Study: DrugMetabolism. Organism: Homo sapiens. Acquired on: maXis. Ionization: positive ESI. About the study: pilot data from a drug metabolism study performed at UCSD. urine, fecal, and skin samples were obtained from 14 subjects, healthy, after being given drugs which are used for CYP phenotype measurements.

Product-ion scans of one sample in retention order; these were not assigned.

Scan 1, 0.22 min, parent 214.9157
158.9241 [100]
214.9160 [62]
84.9580 [60]
140.9158 [37]
125.9850 [36]
176.9373 [35]
204.9302 [32]
186.9234 [31]
198.9386 [16]
170.9236 [15]

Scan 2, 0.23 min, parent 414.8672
381.0270 [100]
96.9192 [19]
359.0428 [13]
232.8913 [10]
288.9164 [10]
382.0179 [9]
114.8954 [9]
112.8944 [8]
269.0498 [7]
199.9918 [7]

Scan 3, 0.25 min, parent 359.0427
359.0419 [100]
269.0468 [26]
301.0366 [9]
199.9905 [5]
255.0340 [3]
241.0144 [2]
313.0272 [2]
287.0570 [2]
204.0220 [2]
270.0570 [2]

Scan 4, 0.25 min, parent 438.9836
403.0074 [100]
80.9476 [20]
381.0209 [12]
404.0101 [10]
112.8913 [6]
256.8297 [6]
258.8167 [5]
198.8646 [5]
208.8980 [5]
438.9818 [4]

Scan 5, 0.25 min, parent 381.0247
203.0517 [100]
381.0271 [29]
337.0308 [15]
80.9478 [14]
200.8569 [10]
198.8568 [7]
82.9432 [7]
256.8270 [5]
204.0558 [5]
196.8612 [5]

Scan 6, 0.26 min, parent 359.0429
359.0425 [100]
269.0479 [20]
199.9874 [9]
301.0354 [6]
315.0559 [4]
132.0017 [3]
255.0345 [2]
316.0574 [2]
257.0456 [2]
287.0572 [2]

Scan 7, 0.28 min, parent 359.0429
359.0417 [100]
269.0471 [20]
199.9912 [9]
301.0366 [8]
255.0286 [6]
315.0535 [4]
287.0572 [4]
204.0234 [4]
243.0316 [3]
177.0216 [2]

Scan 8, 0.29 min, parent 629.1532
337.0602 [100]
315.0780 [12]
338.0630 [12]
629.1531 [7]
339.0626 [3]
204.0222 [1]
203.0727 [1]

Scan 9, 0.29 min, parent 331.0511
331.0496 [100]
287.0573 [12]
225.0548 [9]
243.0671 [9]
305.0691 [8]
181.0624 [5]
211.0673 [5]
279.0829 [4]
199.0369 [4]
261.0722 [3]

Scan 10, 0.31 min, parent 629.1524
337.0602 [100]
315.0773 [11]
338.0625 [11]
629.1446 [5]
339.0624 [2]
279.0512 [2]
203.0502 [2]
403.0050 [1]

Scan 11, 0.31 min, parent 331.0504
331.0508 [100]
287.0512 [27]
269.0419 [20]
305.0671 [18]
243.0608 [17]
203.0536 [14]
207.0442 [9]
259.0210 [7]
217.0871 [7]
225.0512 [6]

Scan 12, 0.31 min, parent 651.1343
315.0786 [100]
359.0427 [77]
651.1321 [34]
316.0795 [16]
360.0453 [10]
381.0259 [5]
203.0462 [4]
219.0205 [3]
403.0080 [3]
301.0375 [3]

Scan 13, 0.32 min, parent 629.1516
337.0597 [100]
338.0620 [15]
315.0789 [14]
629.1541 [10]
339.0580 [3]
279.0519 [3]
316.0809 [2]
403.0059 [1]
247.0660 [1]

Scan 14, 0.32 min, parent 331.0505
331.0542 [100]
287.0571 [21]
305.0600 [16]
243.0659 [13]
269.0435 [12]
183.0445 [8]
146.0100 [6]
251.0353 [6]
207.0398 [6]
285.0309 [6]

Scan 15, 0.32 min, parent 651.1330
315.0790 [100]
359.0419 [63]
651.1336 [31]
316.0793 [11]
360.0502 [7]
203.0498 [5]
403.0078 [5]
301.0359 [4]
269.0469 [4]
438.9812 [3]

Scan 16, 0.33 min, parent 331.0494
331.0509 [100]
287.0559 [16]
305.0648 [11]
243.0618 [8]
261.0766 [6]
323.0657 [4]
269.0436 [4]
150.9787 [4]
216.0184 [4]
251.0359 [3]

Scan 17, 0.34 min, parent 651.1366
315.0777 [100]
359.0396 [52]
651.1351 [22]
316.0861 [10]
360.0463 [10]
337.0620 [9]
269.0461 [7]
438.9818 [5]
581.9080 [5]
189.0615 [4]

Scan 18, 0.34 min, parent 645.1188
353.0324 [100]
645.1232 [37]
315.0740 [17]
479.0002 [15]
354.0355 [12]
355.0368 [10]
359.0422 [10]
293.1009 [7]
372.0385 [7]
371.0352 [7]

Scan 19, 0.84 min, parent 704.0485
644.0112 [100]
645.0172 [10]
646.0195 [3]
598.9078 [2]
364.8347 [2]
474.7323 [2]
644.1681 [2]
577.2826 [2]
584.6030 [2]
464.8688 [2]

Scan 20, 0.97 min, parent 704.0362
644.0101 [100]
645.0133 [13]
644.2853 [6]
589.2453 [5]
158.9658 [4]
644.1461 [4]
463.8216 [3]
643.8281 [3]
644.9080 [3]
417.9757 [3]

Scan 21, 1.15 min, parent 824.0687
644.0169 [100]
646.0412 [11]
645.0127 [11]
430.8420 [10]
630.8228 [10]
203.0537 [8]
638.0755 [8]
274.9589 [7]
578.7872 [7]
688.9188 [7]

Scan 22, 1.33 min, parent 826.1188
622.0306 [100]
623.0294 [36]
205.0963 [24]
188.0710 [15]
269.9419 [9]
643.9919 [9]
662.7631 [8]
715.9212 [8]
82.9474 [7]
624.0475 [7]

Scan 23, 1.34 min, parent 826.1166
622.0283 [100]
205.0946 [27]
188.0702 [22]
623.0287 [19]
558.0294 [9]
249.0598 [7]
203.0516 [6]
207.1095 [6]
413.9703 [6]
644.0059 [6]

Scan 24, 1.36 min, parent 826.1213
622.0273 [100]
188.0698 [28]
623.0255 [21]
205.0941 [20]
146.0569 [11]
731.0670 [9]
619.0784 [7]
752.8629 [7]
227.0813 [7]
201.0775 [6]

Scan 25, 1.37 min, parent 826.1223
622.0291 [100]
188.0701 [39]
205.0954 [35]
623.0362 [25]
206.0971 [10]
253.1398 [8]
643.9935 [7]
249.0658 [6]
652.9779 [6]
755.2247 [6]

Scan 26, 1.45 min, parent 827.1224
622.0317 [100]
205.0969 [23]
188.0694 [13]
623.0423 [10]
206.0997 [9]
249.0591 [5]
83.0195 [5]
719.5789 [4]
622.9894 [4]
540.9995 [4]

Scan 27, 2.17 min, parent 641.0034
602.0237 [100]
641.0126 [71]
624.2369 [52]
159.0054 [43]
477.5103 [38]
544.9478 [35]
143.0508 [34]
402.8287 [34]
288.9626 [33]
385.8868 [33]

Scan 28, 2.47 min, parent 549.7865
549.7910 [100]
296.1527 [26]
324.1465 [11]
262.1114 [9]
156.1173 [9]
170.0765 [8]
458.4880 [8]
472.7586 [7]
541.2970 [6]
110.0690 [6]

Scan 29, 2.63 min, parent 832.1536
211.1296 [100]
209.1133 [13]
644.0034 [12]
212.1304 [8]
735.8276 [7]
705.3552 [6]
212.0918 [5]
80.9562 [5]
210.1130 [5]
390.9016 [4]

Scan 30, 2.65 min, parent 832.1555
211.1304 [100]
644.0109 [22]
212.1333 [19]
645.0123 [11]
828.7799 [11]
211.0895 [9]
212.1070 [9]
808.1299 [8]
641.3618 [8]
731.4344 [7]

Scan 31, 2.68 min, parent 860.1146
239.0869 [100]
240.0917 [17]
687.7803 [13]
766.5422 [10]
774.9396 [10]
842.7692 [9]
602.2852 [9]
241.0827 [8]
354.8954 [8]
503.7721 [8]

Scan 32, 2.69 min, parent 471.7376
86.0959 [100]
245.1850 [53]
132.0997 [35]
453.3545 [23]
349.6516 [21]
296.1440 [18]
350.1443 [16]
329.1121 [16]
306.1199 [15]
373.8635 [14]

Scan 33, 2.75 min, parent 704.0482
644.0076 [100]
645.0221 [18]
701.3959 [11]
328.9330 [7]
645.9848 [7]
643.9286 [6]
584.2625 [5]
604.7867 [5]
450.8267 [4]
83.0216 [4]

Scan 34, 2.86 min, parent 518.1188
518.1121 [100]
324.0674 [76]
392.8830 [12]
304.0625 [12]
158.9627 [12]
319.3633 [12]
355.2280 [12]
376.9200 [11]
475.1839 [11]
166.0850 [10]

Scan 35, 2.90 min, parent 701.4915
644.0107 [100]
701.4933 [20]
645.0143 [11]
288.9985 [7]
548.9528 [6]
564.8687 [6]
619.1218 [6]
670.8104 [6]
380.9098 [5]
500.1790 [5]

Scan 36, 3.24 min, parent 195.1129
195.1128 [100]
135.0419 [27]
153.0676 [21]
154.9673 [11]
177.1019 [8]
152.9728 [5]

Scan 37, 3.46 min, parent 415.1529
142.9389 [100]
415.1518 [47]
309.0695 [10]
350.9089 [10]
351.9604 [10]
253.0735 [9]
333.1647 [7]
353.0849 [7]
413.3191 [7]
223.1256 [7]

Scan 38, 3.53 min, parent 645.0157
524.3669 [100]
83.0217 [91]
152.0446 [86]
544.9507 [86]
430.8080 [77]
596.9603 [72]
323.0073 [67]
645.0123 [67]
128.9525 [65]
97.9147 [60]

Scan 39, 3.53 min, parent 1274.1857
1119.6797 [100]
356.1297 [82]
1268.3994 [74]
1252.9075 [73]
1268.7480 [67]
1177.8718 [66]
1264.4209 [66]
1221.3867 [63]
1264.1193 [62]
1203.1204 [57]

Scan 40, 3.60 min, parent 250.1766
250.1752 [100]
175.1060 [4]
190.8491 [3]
130.9841 [3]

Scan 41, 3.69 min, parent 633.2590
633.2527 [100]
299.1353 [38]
300.1442 [29]
570.2440 [15]
631.2502 [14]
427.1469 [12]
265.1022 [11]
429.1591 [11]
141.0676 [10]
283.0978 [9]

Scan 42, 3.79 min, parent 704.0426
644.0126 [100]
645.0085 [11]
646.0091 [9]
659.1796 [9]
226.9411 [9]
536.9676 [8]
478.8595 [7]
86.0941 [6]
528.7829 [6]
683.0383 [6]

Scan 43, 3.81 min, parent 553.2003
553.1993 [100]
377.1709 [71]
392.8237 [20]
220.9987 [16]
371.1661 [12]
341.2561 [11]
419.9246 [11]
326.8290 [10]
402.1607 [10]
80.9456 [9]

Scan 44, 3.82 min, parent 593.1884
565.1968 [100]
449.1883 [30]
505.1683 [27]
506.1787 [24]
467.1962 [21]
547.1954 [18]
566.1880 [16]
593.1889 [14]
583.2031 [13]
303.1637 [12]

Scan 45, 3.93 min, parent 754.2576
584.2645 [100]
299.1370 [69]
585.2650 [58]
450.1187 [55]
300.1468 [38]
736.2515 [27]
286.1321 [20]
752.0491 [16]
451.1223 [14]
486.8691 [14]

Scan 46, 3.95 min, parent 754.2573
584.2673 [100]
450.1140 [53]
299.1349 [51]
585.2696 [31]
300.1440 [22]
699.5334 [18]
438.1064 [16]
283.1103 [15]
737.2485 [14]
286.1277 [12]

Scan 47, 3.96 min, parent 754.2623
584.2598 [100]
299.1348 [57]
450.1130 [24]
286.1242 [20]
585.2567 [19]
672.9261 [18]
300.1398 [14]
586.2625 [14]
136.0442 [13]
736.2311 [12]

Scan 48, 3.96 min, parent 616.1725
540.0114 [100]
477.9807 [69]
371.9737 [58]
557.9735 [47]
276.8903 [45]
339.2147 [44]
416.0007 [44]
164.9234 [42]
288.9256 [42]
187.9431 [40]

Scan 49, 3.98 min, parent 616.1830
415.9637 [100]
616.1817 [95]
227.9339 [62]
270.9348 [51]
556.1765 [51]
176.9719 [48]
289.9493 [48]
439.1217 [47]
228.9079 [46]
477.9949 [46]

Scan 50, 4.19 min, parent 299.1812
299.1824 [100]
238.7507 [5]
253.1866 [4]
195.1325 [3]
252.9981 [2]

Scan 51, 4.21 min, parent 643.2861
643.2844 [100]
222.9613 [28]
461.1992 [27]
382.8230 [24]
522.2617 [22]
463.2229 [21]
382.2126 [20]
481.2315 [19]
283.0060 [19]
359.1497 [18]

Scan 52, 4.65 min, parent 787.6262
184.0725 [100]
185.0750 [18]
596.7307 [15]
437.1941 [10]
524.3928 [8]
621.0015 [8]
397.9255 [8]
675.2240 [8]
223.0730 [7]
703.3723 [7]

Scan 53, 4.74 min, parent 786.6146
184.0730 [100]
767.7324 [7]
516.7124 [7]
643.7727 [5]
288.9209 [5]
586.1185 [5]
166.0630 [4]
697.8730 [4]
693.0150 [4]
784.5986 [4]

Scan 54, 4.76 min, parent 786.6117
184.0711 [100]
786.6201 [26]
301.1697 [8]
185.0800 [5]
534.0495 [5]
507.3738 [5]
784.4136 [5]
607.1608 [4]
82.9446 [4]
677.7747 [4]

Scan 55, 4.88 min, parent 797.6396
184.0709 [100]
217.0754 [16]
685.0906 [13]
500.2772 [12]
759.1029 [12]
754.9485 [11]
647.4081 [11]
525.9102 [10]
536.9880 [10]
745.1531 [10]

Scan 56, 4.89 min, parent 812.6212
184.0726 [100]
812.6255 [55]
809.6041 [22]
702.4573 [14]
625.5109 [11]
330.9177 [11]
493.2651 [11]
772.1983 [11]
808.5892 [11]
562.0453 [9]

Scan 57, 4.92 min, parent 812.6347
184.0717 [100]
808.5956 [12]
810.5895 [8]
511.3367 [7]
809.5521 [7]
626.5224 [6]
789.9350 [6]
481.1856 [6]
544.8045 [6]
146.9782 [6]

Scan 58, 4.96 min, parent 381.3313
381.3293 [100]
372.2775 [13]
231.1417 [12]
349.1083 [10]
365.2782 [9]
363.2309 [8]
355.2144 [6]
139.0489 [6]
355.0936 [6]
166.0826 [6]

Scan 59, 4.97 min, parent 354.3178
331.3030 [100]
354.3139 [40]
75.0251 [18]
131.0860 [15]
313.2947 [12]
114.0791 [11]
107.0498 [11]
352.1902 [10]
251.2135 [10]
145.1004 [9]

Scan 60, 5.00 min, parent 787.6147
184.0714 [100]
787.6077 [24]
185.0814 [7]
341.2091 [4]
599.1368 [4]
124.9983 [4]
616.8953 [4]
785.5911 [4]
375.0727 [3]
619.0652 [3]

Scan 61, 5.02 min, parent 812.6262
184.0716 [100]
809.5865 [11]
605.3890 [9]
810.5813 [9]
593.3658 [7]
771.2031 [7]
330.8726 [7]
715.4495 [7]
545.1179 [6]
610.5416 [6]

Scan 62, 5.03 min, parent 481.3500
481.3508 [100]
479.3255 [21]
479.3701 [14]
405.3284 [11]
339.2452 [10]
247.2139 [9]
319.2605 [9]
183.0594 [9]
337.2687 [9]
423.3479 [8]

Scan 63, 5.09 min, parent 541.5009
541.5049 [100]
123.0379 [9]
289.2150 [8]
256.2574 [7]
504.4160 [7]
506.2811 [7]
135.0248 [7]
257.0575 [7]
174.9847 [6]
240.1807 [6]

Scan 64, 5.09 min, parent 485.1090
485.1160 [100]
483.3203 [14]
263.2419 [10]
281.2253 [7]
97.1011 [7]
171.1238 [7]
142.1000 [7]
253.2613 [6]
326.7776 [6]
223.0827 [6]

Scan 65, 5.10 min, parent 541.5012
541.4984 [100]
505.2842 [16]
311.2966 [15]
211.2017 [14]
522.4325 [14]
449.2558 [12]
180.1118 [11]
206.1686 [11]
307.0903 [10]
485.3925 [10]

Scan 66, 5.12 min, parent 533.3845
533.3809 [100]
531.3602 [77]
215.1601 [21]
513.2723 [21]
339.2443 [14]
497.3291 [14]
239.2408 [9]
99.0789 [9]
361.2382 [9]
475.3310 [9]

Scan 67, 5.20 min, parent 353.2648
353.2692 [100]
331.3059 [45]
313.2898 [19]
351.2407 [11]
117.0705 [11]
77.0079 [9]
131.0890 [8]
349.3109 [8]
331.8798 [6]
213.0376 [5]

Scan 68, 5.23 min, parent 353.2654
331.3059 [100]
353.2704 [75]
313.2953 [34]
113.0780 [20]
314.2899 [19]
131.0859 [18]
332.2961 [16]
141.1598 [15]
77.0027 [14]
295.2804 [13]

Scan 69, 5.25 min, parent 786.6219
184.0718 [100]
186.0785 [4]
124.9990 [3]
185.0779 [3]
783.5729 [3]
782.5652 [2]
229.0081 [2]
329.9149 [2]
361.1565 [2]
318.8293 [2]

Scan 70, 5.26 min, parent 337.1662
337.1689 [100]
199.0019 [31]
215.0045 [18]
203.0039 [17]
227.0347 [17]
169.0141 [15]
335.1570 [14]
170.9894 [14]
211.0254 [13]
212.0353 [12]

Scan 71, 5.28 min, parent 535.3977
535.3935 [100]
339.2506 [66]
533.3843 [37]
340.2495 [19]
521.4244 [15]
291.1423 [11]
515.3699 [9]
501.3973 [9]
265.2194 [8]
503.2917 [8]

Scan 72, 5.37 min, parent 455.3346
455.3311 [100]
417.3507 [13]
298.6996 [8]
140.0715 [8]
171.1153 [7]
401.3386 [7]
421.3694 [7]
224.2071 [7]
391.3589 [7]
409.4211 [7]

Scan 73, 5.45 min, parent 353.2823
331.3027 [100]
313.2890 [40]
131.0883 [36]
75.0258 [34]
117.0733 [24]
135.1150 [20]
127.0944 [19]
149.1025 [19]
287.2381 [18]
301.2769 [18]

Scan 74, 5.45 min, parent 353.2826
331.3010 [100]
131.0850 [18]
313.2914 [15]
332.3060 [12]
314.2841 [12]
137.0542 [11]
153.1609 [11]
178.1294 [11]
349.3146 [10]
95.0843 [10]

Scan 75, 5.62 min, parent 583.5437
583.5449 [100]
361.2284 [75]
80.9486 [50]
567.3787 [42]
184.8849 [36]
419.3621 [34]
529.4542 [32]
561.5005 [31]
194.9925 [31]
362.2310 [30]

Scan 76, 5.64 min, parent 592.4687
589.4521 [100]
592.4687 [42]
337.2350 [37]
589.5560 [36]
403.3514 [32]
577.4703 [25]
513.3144 [24]
405.3832 [22]
249.1745 [21]
275.2115 [21]

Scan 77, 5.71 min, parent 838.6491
184.0708 [100]
836.6435 [14]
834.6081 [11]
185.0742 [10]
835.6194 [10]
673.2944 [8]
836.5993 [7]
791.2124 [7]
262.0449 [6]
809.5828 [6]

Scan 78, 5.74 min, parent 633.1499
633.1503 [100]
223.0624 [7]
372.1175 [6]
225.0659 [5]
357.0645 [4]
299.0810 [4]
423.1711 [4]
548.6806 [4]
631.4301 [4]
356.0667 [4]

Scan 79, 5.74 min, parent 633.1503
633.1513 [100]
373.0978 [10]
374.1000 [7]
357.0670 [5]
371.1080 [5]
298.0807 [4]
223.0606 [3]
355.0694 [3]
356.0745 [2]
631.4834 [2]

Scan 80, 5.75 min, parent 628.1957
355.0683 [100]
371.0999 [88]
223.0641 [54]
359.0238 [37]
357.0680 [33]
445.1186 [33]
297.0850 [33]
372.0998 [30]
281.0529 [29]
356.0705 [27]

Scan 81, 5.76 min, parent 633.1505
633.1499 [100]
355.0686 [6]
373.1012 [6]
374.1005 [5]
356.0612 [4]
372.0964 [3]
371.1009 [3]
357.0750 [3]
223.0621 [3]
286.0118 [3]

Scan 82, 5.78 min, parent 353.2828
353.2832 [100]
351.2013 [10]
310.3447 [7]
213.1464 [7]
331.2992 [7]
99.0617 [6]
118.0303 [6]
137.1279 [5]
315.2990 [5]
337.3456 [5]

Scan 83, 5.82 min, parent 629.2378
331.1012 [100]
629.2411 [90]
343.1010 [35]
332.1060 [14]
223.0628 [11]
281.2410 [11]
372.1006 [11]
344.1096 [9]
371.1042 [9]
241.1952 [8]

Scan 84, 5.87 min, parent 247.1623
124.0847 [100]
148.0896 [13]
206.1416 [5]

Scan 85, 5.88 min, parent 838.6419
184.0707 [100]
838.6356 [64]
835.6176 [13]
185.0757 [8]
507.4223 [8]
381.3002 [8]
721.4251 [8]
835.5505 [7]
834.5914 [7]
124.9985 [7]

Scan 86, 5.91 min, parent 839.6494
184.0722 [100]
839.6385 [16]
836.5991 [8]
298.7775 [6]
837.7120 [6]
835.6049 [5]
641.4530 [5]
652.5189 [5]
538.3573 [5]
663.4439 [5]

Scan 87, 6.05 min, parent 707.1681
707.1720 [100]
641.4775 [4]
223.0660 [4]
570.1038 [4]
363.0330 [4]
423.2059 [4]
207.0258 [3]
359.1241 [3]
668.9758 [3]
537.3398 [3]

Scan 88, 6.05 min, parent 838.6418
184.0720 [100]
838.6422 [24]
185.0764 [12]
834.6516 [10]
663.4517 [9]
454.2174 [8]
775.5782 [8]
835.6034 [8]
559.5261 [7]
86.0973 [7]

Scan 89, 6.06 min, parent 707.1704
707.1712 [100]
357.0656 [3]
373.0976 [3]
356.0747 [3]
298.0836 [3]
355.0800 [2]
446.1144 [2]
449.1109 [2]
225.0515 [2]
300.0567 [2]

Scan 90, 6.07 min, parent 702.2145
355.0703 [100]
223.0609 [66]
356.0662 [58]
371.1024 [57]
429.0864 [47]
359.0241 [43]
299.0574 [28]
445.1150 [27]
341.0202 [26]
446.1203 [26]

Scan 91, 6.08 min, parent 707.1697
707.1701 [100]
355.0739 [3]
373.0893 [2]
298.0807 [2]
223.0649 [2]
431.0860 [2]
359.0359 [2]
284.0500 [2]
371.1037 [2]
184.0753 [2]

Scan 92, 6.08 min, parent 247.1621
124.0857 [100]
125.0908 [10]
206.1397 [9]
148.9618 [5]
235.8902 [5]
115.9617 [4]
107.9681 [4]
82.9453 [4]
148.0908 [4]
134.8875 [3]

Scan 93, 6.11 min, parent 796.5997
184.0717 [100]
559.5166 [10]
122.9336 [9]
234.8645 [9]
514.2051 [9]
125.9989 [8]
149.9481 [8]
608.9987 [8]
726.7181 [8]
284.8067 [7]

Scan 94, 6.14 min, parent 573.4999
573.4963 [100]
179.0686 [12]
369.1711 [11]
421.2797 [10]
468.7798 [10]
242.2539 [10]
177.0167 [9]
211.0418 [9]
227.0839 [9]
571.3278 [9]

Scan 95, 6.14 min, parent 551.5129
282.2726 [100]
283.2756 [84]
492.3062 [77]
206.9900 [56]
471.1325 [53]
548.0591 [53]
548.3906 [53]
391.2855 [50]
508.4931 [48]
384.7455 [47]

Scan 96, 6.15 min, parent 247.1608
124.0866 [100]
247.1640 [12]
165.1135 [10]
148.0843 [9]
125.0764 [5]
224.8554 [3]
201.9913 [3]
222.9855 [3]
167.1115 [3]
145.8240 [3]

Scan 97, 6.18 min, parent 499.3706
499.3718 [100]
495.2411 [15]
195.0651 [12]
477.3883 [12]
80.9484 [11]
101.0710 [11]
121.0122 [10]
137.0027 [10]
196.8586 [9]
241.2364 [9]

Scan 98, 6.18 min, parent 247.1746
124.0858 [100]
165.1141 [12]
222.8628 [11]
125.0868 [10]
206.1337 [9]
107.9654 [8]
124.0582 [5]
205.9908 [5]
162.9036 [4]
216.8834 [4]

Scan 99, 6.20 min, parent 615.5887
615.5805 [100]
559.5169 [30]
440.7633 [14]
558.0201 [12]
87.0536 [12]
582.3304 [12]
592.0278 [12]
356.2001 [12]
560.5202 [12]
295.1884 [11]

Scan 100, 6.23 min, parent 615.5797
615.5848 [100]
559.5188 [17]
118.9658 [15]
216.9281 [13]
594.3428 [13]
247.1660 [12]
179.0653 [12]
370.7656 [12]
583.2776 [11]
132.9901 [10]

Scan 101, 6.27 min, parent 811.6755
184.0717 [100]
185.0784 [8]
809.5846 [6]
808.6654 [5]
808.6143 [5]
361.2731 [4]
599.7347 [3]
748.5490 [3]
647.5146 [3]
647.7318 [2]

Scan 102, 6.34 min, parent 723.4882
685.4376 [100]
686.4387 [40]
663.4529 [11]
687.4456 [11]
211.0395 [8]
551.3342 [6]
184.0742 [5]
664.4654 [5]
609.3982 [5]
495.2673 [5]

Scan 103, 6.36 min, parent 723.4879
685.4351 [100]
686.4338 [33]
663.4573 [16]
664.4544 [10]
551.3276 [10]
687.4432 [8]
607.3945 [8]
495.2684 [6]
552.3299 [6]
439.2205 [4]

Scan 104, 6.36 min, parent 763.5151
184.0712 [100]
101.0688 [58]
760.6475 [15]
760.5934 [9]
761.6280 [8]
124.9978 [8]
102.0706 [7]
759.6390 [6]
647.5718 [6]
551.0300 [6]

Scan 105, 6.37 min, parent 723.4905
685.4360 [100]
686.4362 [31]
607.3975 [17]
663.4626 [17]
664.4566 [13]
495.2646 [6]
551.3273 [5]
608.3837 [4]
496.2661 [4]
552.3335 [3]

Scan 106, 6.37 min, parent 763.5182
184.0716 [100]
101.0701 [84]
185.0757 [12]
760.6323 [10]
761.6657 [8]
432.8742 [7]
186.0882 [6]
760.5737 [5]
431.8101 [5]
101.0446 [5]

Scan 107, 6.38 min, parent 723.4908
685.4384 [100]
686.4418 [37]
663.4562 [17]
664.4549 [13]
551.3287 [11]
607.3917 [11]
495.2693 [7]
687.4442 [7]
608.4034 [4]
665.4530 [3]

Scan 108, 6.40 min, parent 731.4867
687.4432 [100]
686.4376 [94]
688.4417 [15]
671.6398 [14]
196.8628 [13]
562.0142 [11]
688.4742 [11]
506.8164 [11]
731.4900 [11]
630.0380 [10]

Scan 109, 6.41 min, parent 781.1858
781.1911 [100]
184.0702 [22]
372.0975 [14]
371.1028 [10]
223.0608 [8]
283.0457 [5]
355.0677 [5]
430.0896 [5]
357.0696 [5]
373.0951 [5]

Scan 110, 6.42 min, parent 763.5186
184.0705 [100]
101.0697 [80]
760.6404 [22]
761.5798 [15]
102.0639 [10]
663.4469 [8]
760.5869 [7]
388.1757 [6]
250.9066 [6]
252.0640 [6]

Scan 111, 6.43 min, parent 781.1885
781.1890 [100]
184.0730 [12]
357.0678 [8]
223.0633 [7]
372.1064 [6]
355.0691 [5]
373.1053 [5]
371.1032 [4]
445.1292 [4]
430.0867 [4]

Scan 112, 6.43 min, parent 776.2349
355.0674 [100]
371.0984 [83]
223.0607 [66]
372.1010 [65]
445.1178 [52]
299.0595 [47]
356.0718 [40]
446.1219 [24]
359.0263 [23]
297.0818 [22]

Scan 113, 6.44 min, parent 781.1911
781.1904 [100]
184.0733 [21]
355.0663 [19]
356.0651 [11]
299.0727 [7]
372.1088 [7]
446.1206 [6]
361.0258 [6]
447.1190 [5]
429.1019 [5]

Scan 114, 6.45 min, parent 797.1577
184.0720 [100]
153.0898 [13]
755.3750 [11]
685.4533 [11]
436.0986 [10]
108.9639 [10]
299.0713 [10]
486.7024 [10]
80.9466 [10]
133.9891 [10]

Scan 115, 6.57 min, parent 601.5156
599.4850 [100]
518.9941 [96]
340.8400 [83]
228.9991 [78]
341.0640 [76]
599.4605 [76]
311.8836 [74]
176.9818 [72]
332.8631 [70]
268.0810 [67]

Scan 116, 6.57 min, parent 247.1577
124.0859 [100]
247.1613 [14]
80.9486 [13]
148.0843 [8]
123.1178 [8]
101.9641 [8]
125.0867 [5]
165.1140 [5]
119.9663 [5]
118.9631 [4]

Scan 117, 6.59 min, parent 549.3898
549.3821 [100]
298.3432 [53]
381.9377 [36]
299.3073 [36]
198.8647 [28]
291.9489 [27]
547.2690 [27]
547.3017 [27]
254.1317 [26]
345.7642 [26]

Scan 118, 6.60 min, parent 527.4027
527.4051 [100]
273.1568 [14]
525.4128 [14]
82.9441 [11]
162.8998 [11]
471.2406 [11]
509.3910 [11]
378.8185 [11]
304.8500 [10]
389.1404 [9]
